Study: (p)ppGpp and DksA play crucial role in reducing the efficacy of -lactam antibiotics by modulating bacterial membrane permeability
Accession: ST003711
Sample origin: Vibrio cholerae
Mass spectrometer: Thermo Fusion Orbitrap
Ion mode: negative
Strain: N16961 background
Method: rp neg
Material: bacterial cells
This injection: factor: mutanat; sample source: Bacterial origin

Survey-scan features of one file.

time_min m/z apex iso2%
5.18 135.0311 7.5e3 -
5.18 292.0500 6.4e3 -
5.18 334.8803 4.1e3 -
5.18 196.9439 3.6e3 -
5.18 313.9380 3.3e3 -
5.18 361.8725 3.0e3 -
5.21 197.0568 8.6e3 -
5.21 223.8395 4.6e3 -
5.24 174.8286 5.4e3 -
5.24 115.0147 4.5e3 -
5.24 222.9500 4.0e3 -
5.24 199.8869 3.9e3 -
5.24 375.8440 3.8e3 -
5.24 313.8807 3.7e3 -
5.24 263.9555 3.6e3 -
5.27 300.1930 1.9e4 -
5.27 91.0143 1.5e4 -
5.27 209.9191 8.8e3 -
5.27 208.9365 8.3e3 -
5.27 169.0505 3.9e3 -
5.27 323.9006 3.1e3 -
5.30 920.3749 2.0e4 -
5.30 98.0245 1.0e4 -
5.30 324.8810 7.7e3 -
5.30 148.9187 7.7e3 -
5.30 187.8735 6.7e3 -
5.30 365.8887 5.0e3 -
5.30 233.8611 4.6e3 -
5.30 173.1182 3.8e3 -
5.30 191.9306 3.4e3 -
5.30 269.8379 3.2e3 -
5.30 253.8269 3.2e3 -
5.30 679.0994 3.1e3 -
5.33 375.8781 1.5e4 -
5.33 403.5559 7.3e3 -
5.33 214.9534 4.1e3 -
5.33 201.8893 4.0e3 -
5.33 584.1741 3.6e3 -
5.33 102.9334 3.3e3 -
5.33 440.8895 3.2e3 -
5.36 551.1636 1.4e4 -
5.36 196.0107 1.2e4 -
5.36 443.8656 1.0e4 -
5.36 211.9181 7.8e3 -
5.36 330.2035 6.5e3 -
5.36 527.8718 4.1e3 -
5.36 599.8714 3.7e3 -
5.36 176.9603 3.5e3 -
5.36 74.0245 2.5e3 -
5.39 783.3164 1.9e4 -
5.39 90.9950 1.1e4 -
5.39 400.9094 5.3e3 -
5.39 124.0402 4.4e3 -
5.39 299.0161 2.9e3 -
5.42 425.5690 5.2e3 -
5.42 207.9761 4.4e3 -
5.42 200.9981 3.9e3 -
5.42 85.0293 3.7e3 -
5.42 372.9016 3.0e3 -
5.45 227.1038 3.2e4 -
5.45 91.2348 8.3e3 -
5.45 192.9934 7.9e3 -
5.45 173.5503 5.8e3 -
5.45 367.0520 5.1e3 -
5.45 118.9924 4.0e3 -
5.45 339.9923 3.5e3 -
5.45 388.8741 2.8e3 -
5.48 213.9151 4.3e3 -
5.48 125.0242 3.7e3 -
5.48 185.1182 3.5e3 -
5.48 227.9669 3.4e3 -
5.51 128.9594 2.6e4 -
5.51 199.0725 1.4e4 -
5.51 330.1672 9.2e3 -
5.51 384.0422 6.6e3 -
5.51 198.9364 5.4e3 -
5.51 330.8993 4.5e3 -
5.51 349.9122 4.4e3 -
5.54 748.1950 1.5e4 -
5.54 136.8629 1.0e4 -
5.54 770.1768 8.7e3 -
5.54 219.0874 6.2e3 -
5.54 123.9463 5.1e3 -
5.54 94.9948 4.1e3 -
5.54 320.9039 4.0e3 -
5.54 193.9519 3.7e3 -
5.54 201.8893 3.1e3 -
5.54 242.8876 3.0e3 -
5.57 558.0547 3.0e4 -
5.57 91.0143 1.8e4 -
5.57 114.9897 8.4e3 -
5.57 328.1881 6.6e3 -
5.57 316.1516 6.3e3 -
5.57 272.9807 4.2e3 -
5.57 191.9314 3.3e3 -
5.57 547.8571 3.2e3 -
5.57 284.9248 2.8e3 -
5.60 316.9893 3.6e4 -
5.60 311.9975 2.6e4 -
5.60 139.0399 1.1e4 -
5.60 83.0500 6.0e3 -
5.60 111.0450 6.0e3 -
5.60 289.9344 3.8e3 -
5.60 267.0100 3.8e3 -
5.60 110.0246 3.2e3 -
5.63 134.0471 3.1e4 -
5.63 819.3368 2.9e4 -
5.63 170.8332 2.2e4 -
5.63 172.8301 1.3e4 -
5.63 199.0248 1.3e4 -
5.63 196.0050 1.1e4 -
5.63 172.0073 1.0e4 -
5.63 772.1785 8.5e3 -
5.63 101.0064 6.3e3 -
5.63 174.8288 5.3e3 -
5.63 162.8933 2.9e3 -
5.66 195.0411 1.4e4 -
5.66 297.0165 1.1e4 -
5.66 195.8552 6.4e3 -
5.66 169.0076 5.6e3 -
5.66 172.8320 5.3e3 -
5.66 222.9498 4.6e3 -
5.66 256.8221 4.0e3 -
5.66 145.9416 3.8e3 -
5.66 161.8498 2.7e3 -
5.69 193.0354 5.8e3 -
5.69 383.0525 5.0e3 -
5.69 507.8759 3.7e3 -
5.69 150.9468 2.9e3 -
5.69 199.8995 2.5e3 -
5.72 207.9186 1.6e4 -
5.72 306.9243 3.3e3 -
5.72 169.0869 2.8e3 -
5.72 154.9327 2.8e3 -
5.75 91.2346 6.2e3 -
5.75 146.9827 4.5e3 -
5.75 188.9980 3.9e3 -
5.75 313.8808 3.6e3 -
5.75 357.8729 3.2e3 -
5.75 617.2255 3.0e3 -
5.75 388.8739 2.8e3 -
5.78 90.9928 1.7e4 -
5.78 136.8629 8.6e3 -
5.78 365.8864 5.8e3 -
5.78 262.9119 4.3e3 -
5.78 270.9710 4.3e3 -
5.78 223.9630 3.7e3 -
5.78 136.0402 2.7e3 -
5.81 129.0556 3.6e4 -
5.81 790.0665 3.5e4 -
5.81 394.5295 2.8e4 -
5.81 808.0773 2.1e4 -
5.81 167.8366 4.9e3 -
5.84 90.9954 1.2e4 -
5.84 114.9896 8.0e3 -
5.84 392.8685 7.3e3 -
5.84 479.8690 6.5e3 -
5.84 472.2417 6.4e3 -
5.84 395.0312 5.2e3 -
5.84 78.9588 5.0e3 -
5.84 146.9877 4.3e3 -
5.84 187.9344 4.3e3 -
5.84 297.9007 4.2e3 -
5.84 511.7927 2.7e3 -
5.87 224.9088 4.7e3 -
5.87 475.8375 3.8e3 -
5.87 198.9226 3.3e3 -
5.87 179.0560 3.1e3 -
5.87 579.8405 3.1e3 -
5.87 615.8440 3.0e3 -
5.87 153.0556 2.8e3 -
5.89 184.9503 4.0e3 -
5.89 385.8679 3.4e3 -
5.89 126.9791 2.9e3 -
5.92 273.0341 6.7e3 -
5.92 248.8872 4.4e3 -
5.92 164.9474 4.0e3 -
5.92 433.8369 3.8e3 -
5.95 138.0559 1.5e4 -
5.95 357.2509 7.4e3 -
5.95 223.8395 4.3e3 -
5.95 143.1076 3.9e3 -
5.95 622.6211 3.8e3 -
5.95 315.8777 3.7e3 -
5.95 102.9332 3.4e3 -
5.95 222.9496 3.4e3 -
5.95 160.8437 3.1e3 -
5.98 100.9334 3.0e4 -
5.98 91.2350 7.6e3 -
5.98 238.9371 6.2e3 -
5.98 442.0527 5.5e3 -
5.98 141.0190 4.6e3 -
5.98 233.8612 3.6e3 -
5.98 485.8874 3.5e3 -
5.98 169.0869 3.3e3 -
5.98 257.9548 3.1e3 -
5.98 111.0086 2.8e3 -
6.01 589.2844 2.3e4 -
6.01 259.1301 1.5e4 -
6.01 260.9165 1.0e4 -
6.01 188.9331 7.7e3 -
6.01 112.0232 4.4e3 -
6.01 408.8871 4.0e3 -
6.01 146.9440 3.8e3 -
6.01 191.9310 3.0e3 -
6.01 429.8597 2.5e3 -
6.04 181.9765 4.5e3 -
6.04 185.1183 4.0e3 -
6.04 377.0056 3.0e3 -
6.04 553.8747 3.0e3 -
6.04 139.0148 2.9e3 -
6.07 314.2088 3.0e4 -
6.07 139.0763 2.6e4 -
6.07 806.1324 1.8e4 -
6.07 114.9897 8.1e3 -
6.07 90.7734 7.1e3 -
6.07 388.8743 4.2e3 -
6.07 155.0349 4.0e3 -
6.07 173.1182 4.0e3 -
6.07 360.9715 3.9e3 -
6.07 241.8993 3.6e3 -
6.07 167.8366 3.2e3 -
6.10 126.8808 4.6e3 -
6.10 177.0403 4.4e3 -
6.10 174.8287 3.9e3 -
6.10 269.2124 3.8e3 -
6.10 667.8587 3.4e3 -
6.13 132.8677 2.8e4 -
6.13 171.1026 5.3e3 -
6.13 88.0120 4.7e3 -
6.13 141.8679 4.4e3 -
6.13 554.8908 3.9e3 -
6.13 88.9879 3.7e3 -
6.13 435.8941 3.0e3 -
6.16 91.0136 1.6e4 -
6.16 136.8629 7.3e3 -
6.16 413.8815 3.7e3 -
6.19 507.8758 4.4e3 -
6.19 140.0352 3.8e3 -
6.19 435.9062 3.4e3 -
6.19 102.0276 2.4e3 -
6.22 127.0763 5.7e3 -
6.22 201.0769 5.3e3 -
6.22 508.8767 4.3e3 -
6.22 456.8618 3.8e3 -
6.22 85.0293 3.6e3 -
6.22 172.0978 3.6e3 -
6.25 121.0293 2.9e4 -
6.25 201.1133 4.3e3 -
6.25 365.8888 4.0e3 -
6.25 222.9501 4.0e3 -
6.25 385.8737 3.8e3 -
6.25 102.9334 3.1e3 -
6.25 126.0195 2.3e3 -
6.28 211.9146 3.7e3 -
6.28 525.1281 3.4e3 -
6.28 151.0399 3.2e3 -
6.28 381.8681 3.2e3 -
6.31 175.0611 3.5e4 -
6.31 387.2250 6.8e3 -
6.31 144.9432 5.1e3 -
6.31 417.9000 4.0e3 -
6.31 561.5405 3.8e3 -
6.31 250.1450 3.7e3 -
6.34 403.8786 4.6e3 -
6.34 330.8994 4.0e3 -
6.34 456.8786 4.0e3 -
6.34 424.9116 3.9e3 -
6.34 357.8730 3.2e3 -
6.34 128.8779 3.1e3 -
6.34 579.8407 3.1e3 -
6.37 91.0139 1.6e4 -
6.37 617.1887 8.4e3 -
6.37 427.2199 6.4e3 -
6.37 433.8368 4.1e3 -
6.37 185.8656 2.8e3 -
6.40 130.9440 3.4e4 -
6.40 420.8416 4.4e3 -
6.40 163.9287 4.3e3 -
6.40 687.3325 3.9e3 -
6.40 150.9987 3.7e3 -
6.40 617.2240 3.4e3 -
6.40 148.9389 2.9e3 -
6.43 279.8569 7.6e3 -
6.43 315.8776 5.0e3 -
6.43 553.8747 4.3e3 -
6.43 284.9249 3.9e3 -
6.43 387.8766 3.8e3 -
6.43 177.0404 3.7e3 -
6.43 179.0560 2.8e3 -
6.46 171.0662 2.5e4 -
6.46 92.0076 1.1e4 -
6.46 91.2348 7.3e3 -
6.46 320.8865 5.7e3 -
6.46 127.0763 5.2e3 -
6.46 205.9358 4.3e3 -
6.46 298.8875 4.1e3 -
6.46 184.9504 3.8e3 -
6.46 254.9898 2.6e3 -
6.49 167.8366 4.6e3 -
6.49 232.9351 4.2e3 -
6.49 233.0051 4.1e3 -
6.49 222.9498 3.9e3 -
6.49 303.8963 3.7e3 -
6.49 644.8512 3.4e3 -
6.49 444.8909 3.2e3 -
6.51 299.9193 1.7e4 -
6.51 208.9366 1.3e4 -
6.51 536.8845 4.5e3 -
6.51 572.8523 4.4e3 -
6.51 269.0057 3.7e3 -
6.51 521.8545 3.2e3 -
6.51 85.0293 3.0e3 -
6.54 112.9990 1.5e4 -
6.54 897.4125 1.3e4 -
6.54 524.8492 4.0e3 -
6.54 452.8500 4.0e3 -
6.54 277.0119 3.2e3 -
6.57 152.9784 1.8e4 -
6.57 358.1987 1.4e4 -
6.57 146.9439 4.7e3 -
6.57 114.0195 4.7e3 -
6.57 198.9227 4.2e3 -
6.57 124.0402 4.0e3 -
6.57 213.0770 3.2e3 -
6.60 130.9440 3.7e4 -
6.60 134.0471 3.1e4 -
6.60 687.7248 2.0e4 -
6.60 90.9933 1.6e4 -
6.60 163.0399 8.9e3 -
6.60 114.9896 7.5e3 -
6.60 153.0192 5.2e3 -
6.60 174.8285 5.0e3 -
6.60 146.9828 4.5e3 -
6.60 172.8320 4.3e3 -
6.60 201.1133 4.2e3 -
6.60 193.9520 3.4e3 -
6.63 311.0411 2.2e4 -
6.63 91.0115 1.4e4 -
6.63 136.8629 6.4e3 -
6.63 191.9311 3.2e3 -
6.66 453.0820 1.3e4 -
6.66 511.8529 6.2e3 -
6.66 401.8526 4.9e3 -
6.66 239.9875 3.4e3 -
6.66 566.9035 3.1e3 -
6.66 92.0097 2.6e3 -
6.69 82.9717 3.2e4 -
6.69 413.8815 4.9e3 -
6.69 606.6551 4.6e3 -
6.69 237.9305 4.2e3 -
6.69 173.1182 4.0e3 -
6.72 311.1591 1.8e4 -
6.72 91.0145 1.4e4 -
6.72 367.9185 4.1e3 -
6.72 155.0349 4.0e3 -
6.72 234.9119 3.9e3 -
6.72 223.8395 3.2e3 -
6.72 73.0293 3.0e3 -
6.72 148.9389 2.8e3 -
6.75 159.0662 3.2e4 -
6.75 141.0556 2.8e4 -
6.75 280.9385 7.3e3 -
6.75 224.9993 5.0e3 -
6.75 548.8741 4.3e3 -
6.75 388.8741 3.5e3 -
6.75 185.1183 3.2e3 -
6.78 439.8886 7.5e3 -
6.78 159.1026 6.5e3 -
6.78 201.8893 4.7e3 -
6.78 146.9875 4.0e3 -
6.78 76.9878 4.0e3 -
6.78 218.9635 3.9e3 -
6.78 615.8446 3.8e3 -
6.78 286.9962 3.8e3 -
6.81 225.9267 8.2e3 -
6.81 136.8630 6.5e3 -
6.81 126.9791 4.6e3 -
6.81 352.9879 3.9e3 -
6.81 269.8451 3.4e3 -
6.81 235.9088 3.1e3 -
6.84 130.9440 3.8e4 -
6.84 114.9897 8.5e3 -
6.84 136.9096 6.2e3 -
6.84 476.8745 4.3e3 -
6.84 588.6560 3.7e3 -
6.84 279.8667 3.2e3 -
6.87 324.8813 5.9e3 -
6.87 200.9981 4.9e3 -
6.87 321.9045 4.2e3 -
6.87 589.8425 3.5e3 -
6.87 718.8564 3.2e3 -
6.87 145.9416 3.0e3 -
6.90 344.1829 1.8e4 -
6.90 112.9991 1.6e4 -
6.90 460.8559 6.1e3 -
6.90 213.0769 4.6e3 -
6.90 209.8338 3.8e3 -
6.90 139.0399 2.8e3 -
6.93 528.8433 4.0e3 -
